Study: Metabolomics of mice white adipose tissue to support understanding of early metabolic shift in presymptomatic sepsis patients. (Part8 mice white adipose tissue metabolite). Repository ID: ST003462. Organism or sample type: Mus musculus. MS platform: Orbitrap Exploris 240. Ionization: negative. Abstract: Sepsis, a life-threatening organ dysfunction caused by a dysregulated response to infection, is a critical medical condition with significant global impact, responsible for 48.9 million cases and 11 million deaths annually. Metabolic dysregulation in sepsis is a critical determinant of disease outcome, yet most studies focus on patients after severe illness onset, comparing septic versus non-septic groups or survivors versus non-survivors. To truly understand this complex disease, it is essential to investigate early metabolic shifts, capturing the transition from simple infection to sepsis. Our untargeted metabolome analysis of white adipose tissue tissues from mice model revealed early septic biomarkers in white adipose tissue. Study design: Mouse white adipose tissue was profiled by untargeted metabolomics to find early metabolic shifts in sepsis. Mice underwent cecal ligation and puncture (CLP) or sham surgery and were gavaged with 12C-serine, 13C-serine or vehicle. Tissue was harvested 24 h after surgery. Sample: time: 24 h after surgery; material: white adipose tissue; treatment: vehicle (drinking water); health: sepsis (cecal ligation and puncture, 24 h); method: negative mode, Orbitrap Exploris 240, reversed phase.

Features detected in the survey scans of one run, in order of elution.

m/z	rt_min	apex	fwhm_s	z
221.842	8.30	3.6e4	47	-
403.849	8.30	3.5e4	38	-
384.874	8.30	3.4e4	6	-
557.813	8.30	3.3e4	6	-
146.884	8.30	3.1e4	7	-
297.827	8.31	8.2e4	65	-
604.792	8.31	4.5e4	60	-
121.923	8.31	3.7e4	20	-
666.766	8.31	3.6e4	5	-
87.925	8.31	3.5e4	28	-
303.913	8.33	1.2e5	57	-
219.950	8.33	7.8e4	12	-
320.833	8.33	3.1e4	5	-
222.950	8.34	7.9e4	68	-
209.923	8.34	7.6e4	20	-
165.933	8.34	6.7e4	14	-
141.913	8.34	6.2e4	11	-
766.695	8.34	4.5e4	33	-
165.844	8.34	3.5e4	24	-
203.074	8.34	3.5e4	13	-
248.922	8.34	3.4e4	20	-
285.853	8.34	3.2e4	14	-
279.906	8.35	2.1e5	57	-
119.908	8.35	1.8e5	57	-
219.863	8.35	1.4e5	56	-
228.846	8.35	1.3e5	58	-
223.901	8.35	1.2e5	25	-
238.937	8.35	1.2e5	63	-
163.847	8.35	1.2e5	57	-
242.887	8.35	8.8e4	47	-
228.908	8.35	6.1e4	49	-
184.856	8.35	5.0e4	7	-
295.882	8.35	4.7e4	59	-
157.863	8.35	3.5e4	7	-
147.947	8.35	3.5e4	5	-
339.807	8.36	7.3e4	60	-
216.864	8.36	6.8e4	57	-
514.894	8.36	4.7e4	60	-
299.824	8.36	3.1e4	4	-
183.848	8.37	2.1e5	70	-
159.916	8.37	1.7e5	72	-
172.868	8.37	1.7e5	81	-
248.887	8.37	1.4e5	85	-
443.831	8.37	1.1e5	80	-
102.934	8.37	7.3e4	10	-
210.867	8.37	6.4e4	36	-
738.767	8.37	5.1e4	58	-
687.755	8.37	3.2e4	3	-
610.810	8.38	5.5e4	81	-
172.909	8.38	5.2e4	29	-
384.935	8.38	4.8e4	81	-
102.957	8.38	3.6e4	37	-
414.851	8.38	3.4e4	47	-
355.849	8.38	3.1e4	30	-
242.944	8.39	1.6e5	76	-
792.690	8.39	9.9e4	72	-
239.903	8.39	9.4e4	85	-
756.740	8.39	3.9e4	71	-
538.801	8.39	3.7e4	7	-
172.894	8.40	5.8e4	48	-
589.762	8.41	6.2e4	64	-
250.884	8.41	5.7e4	61	-
464.803	8.41	4.7e4	83	-
187.889	8.41	4.3e4	37	-
288.936	8.41	3.6e4	18	-
494.816	8.41	3.4e4	16	-
542.822	8.42	1.0e5	78	-
462.805	8.42	1.0e5	87	-
151.884	8.42	8.4e4	68	-
247.902	8.42	7.8e4	56	-
194.924	8.42	6.9e4	51	-
330.827	8.42	3.5e4	7	-
328.213	8.44	1.7e5	3	-
253.919	8.44	1.6e5	73	-
286.051	8.44	5.0e4	3	-
556.817	8.44	4.0e4	53	-
498.785	8.44	4.0e4	44	-
477.778	8.44	3.6e4	7	-
174.865	8.44	3.5e4	18	-
641.776	8.44	3.1e4	5	-
378.918	8.45	9.8e4	72	-
484.834	8.45	5.1e4	44	-
505.801	8.45	4.6e4	45	-
410.812	8.45	3.1e4	9	-
764.694	8.45	3.1e4	5	-
388.874	8.46	1.4e5	66	-
219.951	8.46	7.7e4	5	-
530.867	8.46	6.8e4	50	-
624.755	8.46	4.8e4	71	-
539.825	8.46	3.6e4	12	-
299.234	8.47	8.5e4	3	-
526.851	8.47	5.1e4	52	-
508.874	8.47	4.5e4	38	-
184.856	8.47	4.3e4	20	-
630.765	8.47	3.2e4	6	-
860.677	8.47	3.1e4	24	-
226.892	8.48	1.6e5	61	-
316.801	8.48	7.3e4	71	-
251.938	8.48	4.0e4	47	-
394.817	8.48	3.7e4	37	-
